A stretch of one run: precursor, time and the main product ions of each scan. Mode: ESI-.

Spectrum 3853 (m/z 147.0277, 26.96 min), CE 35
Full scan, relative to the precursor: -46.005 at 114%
vs (above 60% of base peak): [75.0072 77.1061 87.0068 147.0271]

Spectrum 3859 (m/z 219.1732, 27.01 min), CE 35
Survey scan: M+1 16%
vs (above 60% of base peak): [219.1734]
w (below 5%): [219.0816 219.1142 219.1299 219.2522]

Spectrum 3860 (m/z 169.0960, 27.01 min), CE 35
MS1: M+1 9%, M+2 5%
vs (above 60% of base peak): [169.0960]
m (5-25%): [71.0119]
w (below 5%): [50.0598 59.0027 68.0123 70.0736 80.0629 82.0278 117.8778 125.0951 140.0694 142.1215]

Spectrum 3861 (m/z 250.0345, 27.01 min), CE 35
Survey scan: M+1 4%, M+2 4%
vs (above 60% of base peak): [166.0521]
w (below 5%): [79.9554]

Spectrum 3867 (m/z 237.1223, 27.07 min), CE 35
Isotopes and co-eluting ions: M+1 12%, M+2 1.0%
vs (above 60% of base peak): [237.1223]
s (25-60%): [166.0520]
m (5-25%): [193.1322]
w (below 5%): [137.0700 150.1265]

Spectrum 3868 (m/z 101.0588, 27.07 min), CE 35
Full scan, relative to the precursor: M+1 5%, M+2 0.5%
vs (above 60% of base peak): [56.9941 101.0587]
s (25-60%): [60.9913]
w (below 5%): [61.9866 99.0407]

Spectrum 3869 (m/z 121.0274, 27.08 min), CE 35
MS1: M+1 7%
vs (above 60% of base peak): [121.0273]
m (5-25%): [56.0687 93.0326 94.9911]

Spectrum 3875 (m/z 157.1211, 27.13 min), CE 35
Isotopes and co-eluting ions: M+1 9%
vs (above 60% of base peak): [157.1213]
m (5-25%): [90.9693 113.0586]
w (below 5%): [120.8528 134.9711 154.1684]

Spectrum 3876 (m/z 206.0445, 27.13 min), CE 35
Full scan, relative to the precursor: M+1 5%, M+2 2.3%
vs (above 60% of base peak): [166.0521]
m (5-25%): [79.9551]

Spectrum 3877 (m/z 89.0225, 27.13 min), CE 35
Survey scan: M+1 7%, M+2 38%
vs (above 60% of base peak): [89.0225]
m (5-25%): [73.0096]
w (below 5%): [56.0663 59.0121 64.9080 71.0119 73.9592]

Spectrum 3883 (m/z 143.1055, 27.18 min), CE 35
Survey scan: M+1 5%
vs (above 60% of base peak): [143.1055]
m (5-25%): [99.0434]
w (below 5%): [52.0548 62.9553 78.9980 130.1732]

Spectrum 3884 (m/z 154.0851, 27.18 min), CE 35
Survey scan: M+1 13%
vs (above 60% of base peak): [154.0852]
m (5-25%): [85.0022 87.9258 99.9016 112.0465 127.0240 140.0733]

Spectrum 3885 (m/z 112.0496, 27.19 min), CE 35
vs (above 60% of base peak): [112.0496]
s (25-60%): [68.9940]
w (below 5%): [51.1597 51.8659 52.3426 53.1539 65.3004 68.5159 70.7306 91.2409 109.8973]

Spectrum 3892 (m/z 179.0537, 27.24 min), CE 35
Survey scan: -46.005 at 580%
vs (above 60% of base peak): [179.0543]
s (25-60%): [62.4528 67.9910 68.7801 73.0064 74.4608 85.4224 88.5658]

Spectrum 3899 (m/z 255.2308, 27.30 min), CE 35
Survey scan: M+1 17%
vs (above 60% of base peak): [255.2308]
w (below 5%): [59.9098 166.0525 229.2358]

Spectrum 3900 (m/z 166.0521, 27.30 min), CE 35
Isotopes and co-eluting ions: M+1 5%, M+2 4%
vs (above 60% of base peak): [166.0521]
s (25-60%): [79.9554]
w (below 5%): [68.9939 80.9632 122.9656]

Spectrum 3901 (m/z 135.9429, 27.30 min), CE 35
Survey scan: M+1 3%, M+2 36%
vs (above 60% of base peak): [109.9400 135.9429]
w (below 5%): [65.0620 105.0768]

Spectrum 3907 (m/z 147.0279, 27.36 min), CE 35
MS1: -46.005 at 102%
vs (above 60% of base peak): [147.0271]
s (25-60%): [56.0685 61.9865 85.0281 87.0069]

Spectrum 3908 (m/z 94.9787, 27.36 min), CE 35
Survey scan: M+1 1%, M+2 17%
vs (above 60% of base peak): [76.9681 94.9786]

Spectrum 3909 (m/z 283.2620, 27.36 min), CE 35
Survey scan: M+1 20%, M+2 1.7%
vs (above 60% of base peak): [283.2621]
w (below 5%): [91.2437 92.3845 166.0520 171.7074 222.6369]

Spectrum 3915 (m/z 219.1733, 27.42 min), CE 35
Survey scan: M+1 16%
vs (above 60% of base peak): [219.1734]
w (below 5%): [219.0736 219.0954 219.1133 219.2092 219.2629]

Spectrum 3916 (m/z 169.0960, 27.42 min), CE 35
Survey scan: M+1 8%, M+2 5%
vs (above 60% of base peak): [169.0960]
m (5-25%): [71.0118 125.0949]
w (below 5%): [59.9716 142.1214]

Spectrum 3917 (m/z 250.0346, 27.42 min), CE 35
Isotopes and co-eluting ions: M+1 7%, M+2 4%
vs (above 60% of base peak): [166.0521]
w (below 5%): [79.9555]

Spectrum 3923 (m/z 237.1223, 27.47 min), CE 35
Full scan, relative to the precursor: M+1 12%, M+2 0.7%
vs (above 60% of base peak): [237.1223]
s (25-60%): [166.0521]
m (5-25%): [193.1324]
w (below 5%): [70.9428 110.0598 150.1271 160.8230]

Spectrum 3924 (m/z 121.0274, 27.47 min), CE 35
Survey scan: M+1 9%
vs (above 60% of base peak): [121.0273]
m (5-25%): [55.7860 65.1099 93.0330 94.9913 108.6776 111.7648]
w (below 5%): [51.8128]

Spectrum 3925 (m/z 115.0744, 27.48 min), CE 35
vs (above 60% of base peak): [71.0120 115.0745]
m (5-25%): [59.0123 68.9941 71.0487 99.9718]
w (below 5%): [97.0273]

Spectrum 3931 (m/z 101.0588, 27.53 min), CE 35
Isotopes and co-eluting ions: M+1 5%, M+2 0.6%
vs (above 60% of base peak): [56.9941 101.0588]
s (25-60%): [60.9913]
w (below 5%): [61.9865 73.0278 99.0408]

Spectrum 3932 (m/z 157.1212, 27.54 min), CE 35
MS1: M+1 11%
vs (above 60% of base peak): [157.1213]
m (5-25%): [90.9694 113.0588]
w (below 5%): [56.9908 85.1152]

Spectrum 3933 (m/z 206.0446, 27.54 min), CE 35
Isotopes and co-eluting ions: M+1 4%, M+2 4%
vs (above 60% of base peak): [166.0522]
m (5-25%): [79.9553]

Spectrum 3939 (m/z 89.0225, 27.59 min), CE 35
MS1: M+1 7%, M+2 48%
vs (above 60% of base peak): [89.0225]
m (5-25%): [73.0096]
w (below 5%): [59.0121 71.0119 73.0033]

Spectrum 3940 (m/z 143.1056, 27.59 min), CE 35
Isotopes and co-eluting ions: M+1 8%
vs (above 60% of base peak): [143.1056]
m (5-25%): [99.0435 99.0796]
w (below 5%): [96.8601]

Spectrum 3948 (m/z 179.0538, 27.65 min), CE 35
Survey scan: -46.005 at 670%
vs (above 60% of base peak): [87.0066 161.0433]
s (25-60%): [53.8034 66.1183 80.2683 148.3690]

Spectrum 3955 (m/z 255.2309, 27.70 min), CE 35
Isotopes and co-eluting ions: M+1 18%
vs (above 60% of base peak): [255.2308]
w (below 5%): [166.0523 183.9999 222.2054]

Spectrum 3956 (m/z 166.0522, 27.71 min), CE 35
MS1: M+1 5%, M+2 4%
vs (above 60% of base peak): [166.0521]
s (25-60%): [79.9554]
w (below 5%): [68.9939 80.9633 122.9653]

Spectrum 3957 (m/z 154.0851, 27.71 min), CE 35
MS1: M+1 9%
vs (above 60% of base peak): [154.0851]
s (25-60%): [127.0237]
m (5-25%): [127.0740 136.0094]

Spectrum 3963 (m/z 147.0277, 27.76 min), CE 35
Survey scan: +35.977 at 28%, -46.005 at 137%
vs (above 60% of base peak): [147.0270]
s (25-60%): [61.9865 68.9940 71.0114 76.9602 81.1139]

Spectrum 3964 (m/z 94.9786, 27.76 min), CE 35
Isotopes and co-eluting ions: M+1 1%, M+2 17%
vs (above 60% of base peak): [76.9681 94.9786]

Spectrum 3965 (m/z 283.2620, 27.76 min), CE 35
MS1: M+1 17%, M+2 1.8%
vs (above 60% of base peak): [283.2620]
w (below 5%): [55.0095 96.0573 163.9577 166.0522 193.2295 203.0703]

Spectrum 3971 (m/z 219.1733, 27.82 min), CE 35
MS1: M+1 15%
vs (above 60% of base peak): [219.1734]
w (below 5%): [219.0875 219.1136 219.1297 219.2708]

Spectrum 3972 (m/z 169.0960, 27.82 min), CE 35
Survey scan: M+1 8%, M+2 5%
vs (above 60% of base peak): [169.0961]
m (5-25%): [71.0120 125.0951]
w (below 5%): [102.0979 142.1219]

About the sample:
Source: Mus musculus
Instrument: Thermo Q Exactive Orbitrap
Study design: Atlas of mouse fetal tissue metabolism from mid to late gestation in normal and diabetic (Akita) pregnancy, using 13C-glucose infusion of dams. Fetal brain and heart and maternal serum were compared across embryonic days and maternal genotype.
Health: normal pregnancy (euglycemic)
Material: fetal brain
Genotype: wild type dam
Treatment: 13C-glucose infusion of dam for 3 hours
Time: embryonic day 18
Dataset: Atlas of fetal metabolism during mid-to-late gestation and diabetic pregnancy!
